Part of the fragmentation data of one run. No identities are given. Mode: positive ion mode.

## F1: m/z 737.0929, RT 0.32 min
mz:116.0699 ab:0.15
mz:622.0287 ab:1.00
mz:623.0293 ab:0.16

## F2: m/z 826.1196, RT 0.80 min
mz:188.0707 ab:0.26
mz:189.0744 ab:0.04
mz:205.0980 ab:0.10
mz:622.0280 ab:1.00
mz:623.0334 ab:0.13

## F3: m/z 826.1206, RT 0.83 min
mz:188.0703 ab:0.30
mz:205.0968 ab:0.08
mz:622.0295 ab:1.00
mz:623.0332 ab:0.14

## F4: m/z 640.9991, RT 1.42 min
mz:149.0834 ab:0.36
mz:244.0190 ab:0.30
mz:266.9767 ab:0.32
mz:331.1431 ab:0.27
mz:368.0223 ab:0.37
mz:402.0940 ab:0.28
mz:424.0284 ab:0.31
mz:437.8761 ab:0.34
mz:452.1277 ab:0.35
mz:453.0600 ab:0.47
mz:484.7708 ab:0.26
mz:495.9711 ab:0.26
mz:510.0945 ab:0.32
mz:518.0199 ab:0.30
mz:549.9889 ab:0.27
mz:555.0985 ab:0.42
mz:602.0192 ab:1.00
mz:621.3448 ab:0.36

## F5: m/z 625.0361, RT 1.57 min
mz:475.9935 ab:0.04
mz:477.9886 ab:0.05
mz:540.0063 ab:0.14
mz:558.0153 ab:0.05
mz:622.0289 ab:1.00
mz:623.0312 ab:0.36

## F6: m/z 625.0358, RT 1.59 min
mz:477.9892 ab:0.06
mz:540.0063 ab:0.13
mz:558.0151 ab:0.05
mz:622.0281 ab:1.00
mz:623.0305 ab:0.37

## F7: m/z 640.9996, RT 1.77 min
mz:83.9368 ab:1.00
mz:101.0604 ab:0.28
mz:197.1251 ab:0.27
mz:259.0038 ab:0.22
mz:269.1071 ab:0.31
mz:279.0892 ab:0.31
mz:308.0017 ab:0.31
mz:311.0492 ab:0.24
mz:327.1605 ab:0.24
mz:418.0200 ab:0.25
mz:477.9416 ab:0.25
mz:486.9648 ab:0.22
mz:489.0399 ab:0.21
mz:490.5217 ab:0.22
mz:514.5372 ab:0.22
mz:528.2298 ab:0.21
mz:548.0936 ab:0.22
mz:551.0868 ab:0.23
mz:575.9581 ab:0.22
mz:602.0223 ab:0.51

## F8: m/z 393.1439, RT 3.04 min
mz:86.0971 ab:0.08
mz:132.1013 ab:0.06
mz:136.0850 ab:0.07
mz:154.0313 ab:0.08
mz:157.0950 ab:0.08
mz:170.0784 ab:0.06
mz:173.0448 ab:0.07
mz:177.0819 ab:0.09
mz:193.0604 ab:0.08
mz:201.1160 ab:0.07
mz:223.0614 ab:0.08
mz:230.1497 ab:0.06
mz:240.1456 ab:0.06
mz:251.0047 ab:0.08
mz:256.0956 ab:0.08
mz:257.0984 ab:0.06
mz:275.0061 ab:0.06
mz:294.1267 ab:0.07
mz:347.1434 ab:0.09
mz:365.1291 ab:0.07
mz:391.2033 ab:0.07
mz:393.1430 ab:1.00

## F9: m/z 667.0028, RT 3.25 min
mz:101.0679 ab:0.11
mz:141.0620 ab:0.14
mz:172.0740 ab:0.12
mz:175.1175 ab:0.21
mz:185.0885 ab:0.17
mz:188.0717 ab:0.11
mz:204.1020 ab:0.13
mz:208.1214 ab:0.11
mz:213.0854 ab:0.12
mz:235.1210 ab:0.29
mz:254.1486 ab:0.11
mz:295.1109 ab:0.12
mz:310.1041 ab:0.12
mz:311.1288 ab:0.15
mz:319.1745 ab:0.18
mz:550.2772 ab:0.12
mz:579.2275 ab:0.11
mz:622.0256 ab:0.82
mz:623.0273 ab:0.15
mz:637.3381 ab:1.00
mz:638.3491 ab:0.39
mz:654.2955 ab:0.10

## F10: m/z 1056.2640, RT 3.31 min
mz:172.0301 ab:0.08
mz:244.0982 ab:0.08
mz:349.0885 ab:0.14
mz:390.0388 ab:0.31
mz:391.0568 ab:0.09
mz:408.0540 ab:1.00
mz:409.0701 ab:0.07
mz:552.0994 ab:0.25
mz:553.0989 ab:0.07
mz:555.1369 ab:0.10
mz:570.1044 ab:0.09
mz:638.6486 ab:0.08
mz:708.0563 ab:0.07
mz:714.1516 ab:0.47
mz:715.1623 ab:0.15
mz:733.1799 ab:0.08
mz:876.2078 ab:0.31
mz:877.1987 ab:0.13
mz:877.2360 ab:0.14
mz:878.2264 ab:0.07
mz:1039.2634 ab:0.10
mz:1056.2609 ab:0.52

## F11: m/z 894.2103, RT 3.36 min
mz:348.0840 ab:0.11
mz:349.0894 ab:0.05
mz:374.0624 ab:0.04
mz:390.0410 ab:0.09
mz:408.0533 ab:1.00
mz:409.0556 ab:0.23
mz:410.0507 ab:0.07
mz:552.0955 ab:0.18
mz:553.0950 ab:0.07
mz:714.1493 ab:0.13
mz:715.1494 ab:0.05
mz:894.2108 ab:0.27

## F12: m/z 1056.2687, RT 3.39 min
mz:264.0579 ab:0.04
mz:374.0623 ab:0.06
mz:390.0430 ab:0.50
mz:390.0860 ab:0.07
mz:391.0503 ab:0.19
mz:408.0515 ab:0.18
mz:409.0573 ab:0.06
mz:534.0827 ab:0.49
mz:535.0925 ab:0.13
mz:552.0974 ab:0.42
mz:553.1077 ab:0.11
mz:554.0888 ab:0.06
mz:679.2713 ab:0.04
mz:714.1509 ab:1.00
mz:715.1454 ab:0.35
mz:716.1505 ab:0.15
mz:858.2037 ab:0.04
mz:876.2032 ab:0.49
mz:877.2103 ab:0.13
mz:878.2026 ab:0.11
mz:1038.2534 ab:0.11
mz:1056.2623 ab:0.67

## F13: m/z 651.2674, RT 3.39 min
mz:139.0511 ab:0.08
mz:140.0717 ab:0.12
mz:149.0828 ab:0.06
mz:197.1304 ab:0.05
mz:245.0467 ab:0.06
mz:251.0627 ab:0.06
mz:254.0248 ab:0.06
mz:261.1253 ab:0.19
mz:302.1412 ab:0.05
mz:303.1328 ab:0.80
mz:304.1411 ab:0.08
mz:319.1236 ab:0.09
mz:321.1436 ab:1.00
mz:322.1480 ab:0.25
mz:377.0634 ab:0.08
mz:421.1493 ab:0.06
mz:449.1974 ab:0.13
mz:518.2653 ab:0.05
mz:522.1512 ab:0.05
mz:602.3420 ab:0.05
mz:615.5379 ab:0.07
mz:622.0325 ab:0.09

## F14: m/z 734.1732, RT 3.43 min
mz:245.1115 ab:0.06
mz:348.0856 ab:0.40
mz:349.0860 ab:0.06
mz:374.0619 ab:0.15
mz:390.0441 ab:0.12
mz:391.0424 ab:0.06
mz:408.0529 ab:1.00
mz:409.0563 ab:0.22
mz:410.0514 ab:0.08
mz:552.0951 ab:0.05
mz:622.0302 ab:0.09
mz:732.1600 ab:0.13
mz:734.1736 ab:0.22

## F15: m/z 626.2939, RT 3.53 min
mz:478.0012 ab:0.04
mz:540.0016 ab:0.05
mz:541.0089 ab:0.15
mz:559.0140 ab:0.06
mz:622.0283 ab:0.07
mz:623.0316 ab:1.00
mz:624.0322 ab:0.40

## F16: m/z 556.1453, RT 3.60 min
mz:86.0954 ab:0.08
mz:87.0478 ab:0.04
mz:148.1138 ab:0.05
mz:173.0936 ab:0.05
mz:193.0849 ab:0.07
mz:221.0995 ab:0.05
mz:223.0826 ab:0.07
mz:303.1141 ab:0.04
mz:309.0466 ab:0.05
mz:348.0840 ab:0.54
mz:349.0878 ab:0.11
mz:362.2252 ab:0.04
mz:374.0643 ab:0.78
mz:375.0752 ab:0.18
mz:390.1006 ab:0.05
mz:392.0755 ab:0.83
mz:393.0787 ab:0.18
mz:400.0055 ab:0.04
mz:434.0835 ab:0.04
mz:442.8738 ab:0.04
mz:554.1271 ab:0.21
mz:556.1418 ab:1.00

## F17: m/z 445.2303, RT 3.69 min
mz:137.0587 ab:0.59
mz:179.0722 ab:0.21
mz:246.0266 ab:0.04
mz:250.1434 ab:1.00
mz:251.1477 ab:0.12
mz:252.1559 ab:0.04
mz:267.1705 ab:0.37
mz:268.1765 ab:0.09
mz:347.0880 ab:0.04
mz:348.0558 ab:0.05
mz:370.0185 ab:0.04
mz:445.2315 ab:0.04

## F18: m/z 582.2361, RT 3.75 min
mz:110.0722 ab:0.06
mz:116.0691 ab:0.06
mz:167.0663 ab:0.04
mz:183.0990 ab:0.06
mz:195.1000 ab:0.06
mz:210.1288 ab:0.15
mz:211.1348 ab:1.00
mz:212.1392 ab:0.18
mz:324.1000 ab:0.04

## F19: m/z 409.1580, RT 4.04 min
mz:109.0673 ab:0.07
mz:109.1024 ab:0.13
mz:145.0291 ab:0.21
mz:147.0446 ab:0.53
mz:149.0588 ab:0.07
mz:152.1172 ab:0.07
mz:162.0668 ab:0.06
mz:177.0556 ab:1.00
mz:178.0589 ab:0.15
mz:201.9931 ab:0.08
mz:216.1140 ab:0.08
mz:221.9753 ab:0.07
mz:235.1417 ab:0.12
mz:240.0301 ab:0.06
mz:241.0612 ab:0.11
mz:249.0775 ab:0.13
mz:255.0813 ab:0.10
mz:265.1518 ab:0.11
mz:268.9799 ab:0.07
mz:270.9741 ab:0.08
mz:279.2329 ab:0.07
mz:371.1183 ab:0.06

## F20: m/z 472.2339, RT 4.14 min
mz:182.0964 ab:0.13
mz:183.1024 ab:1.00
mz:184.1058 ab:0.13

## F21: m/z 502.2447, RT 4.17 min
mz:182.0948 ab:0.04
mz:196.1108 ab:0.19
mz:197.1180 ab:1.00
mz:198.1226 ab:0.16

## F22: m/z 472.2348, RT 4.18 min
mz:116.0704 ab:0.06
mz:131.0762 ab:0.04
mz:182.0968 ab:0.13
mz:183.1035 ab:1.00
mz:184.1075 ab:0.18

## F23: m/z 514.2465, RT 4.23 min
mz:197.1178 ab:0.13
mz:210.1274 ab:0.14
mz:211.1335 ab:1.00
mz:212.1371 ab:0.18

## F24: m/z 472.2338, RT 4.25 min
mz:182.0959 ab:0.10
mz:183.1024 ab:1.00
mz:184.1062 ab:0.13

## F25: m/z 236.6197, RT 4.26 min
mz:105.0336 ab:0.05
mz:116.0511 ab:0.04
mz:130.0629 ab:0.05
mz:144.0432 ab:0.14
mz:146.0663 ab:0.05
mz:165.0672 ab:0.04
mz:166.0760 ab:0.16
mz:167.0799 ab:0.06
mz:172.0398 ab:0.11
mz:173.0426 ab:0.04
mz:181.0857 ab:0.06
mz:182.0985 ab:0.23
mz:183.1024 ab:1.00
mz:184.1079 ab:0.24
mz:185.1121 ab:0.05
mz:199.0734 ab:0.09

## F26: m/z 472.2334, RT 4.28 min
mz:182.0958 ab:0.13
mz:183.1023 ab:1.00
mz:184.1060 ab:0.14

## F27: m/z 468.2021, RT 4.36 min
mz:182.0979 ab:0.10
mz:183.1022 ab:1.00
mz:183.1312 ab:0.06
mz:184.1046 ab:0.14
mz:185.1328 ab:0.04
mz:214.1655 ab:0.05

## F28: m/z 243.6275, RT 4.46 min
mz:152.0723 ab:0.05
mz:159.0652 ab:0.04
mz:162.0564 ab:0.07
mz:167.0921 ab:0.05
mz:169.0883 ab:0.06
mz:181.0872 ab:0.04
mz:182.0950 ab:0.28
mz:183.1020 ab:1.00
mz:184.1051 ab:0.24
mz:196.1111 ab:0.07
mz:197.1180 ab:0.42
mz:198.1257 ab:0.11

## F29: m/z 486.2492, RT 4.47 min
mz:196.1118 ab:0.11
mz:197.1181 ab:1.00
mz:198.1217 ab:0.14

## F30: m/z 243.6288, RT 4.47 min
mz:82.0766 ab:0.07
mz:92.0571 ab:0.06
mz:135.0618 ab:0.07
mz:142.0634 ab:0.06
mz:144.0451 ab:0.06
mz:149.1155 ab:0.04
mz:155.0815 ab:0.07
mz:162.0571 ab:0.05
mz:169.0885 ab:0.08
mz:172.1057 ab:0.04
mz:181.0856 ab:0.07
mz:182.0944 ab:0.27
mz:183.1025 ab:1.00
mz:184.1046 ab:0.05
mz:185.1129 ab:0.05
mz:196.1098 ab:0.08
mz:197.1167 ab:0.27
mz:197.1864 ab:0.04
mz:198.1229 ab:0.07
mz:198.2403 ab:0.05
mz:220.0799 ab:0.05
mz:228.0765 ab:0.06

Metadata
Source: Mus musculus
Acquired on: impact
Extract: methanol-water (1:1)
Material: caecum tissue
Method: C18 RP-UHPLC, Bruker Maxis Impact, positive ESI
Health: healthy
Study: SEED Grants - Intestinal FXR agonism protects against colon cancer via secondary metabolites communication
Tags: SEED Grants, Mouse, GNPS, Metabolomics
Repository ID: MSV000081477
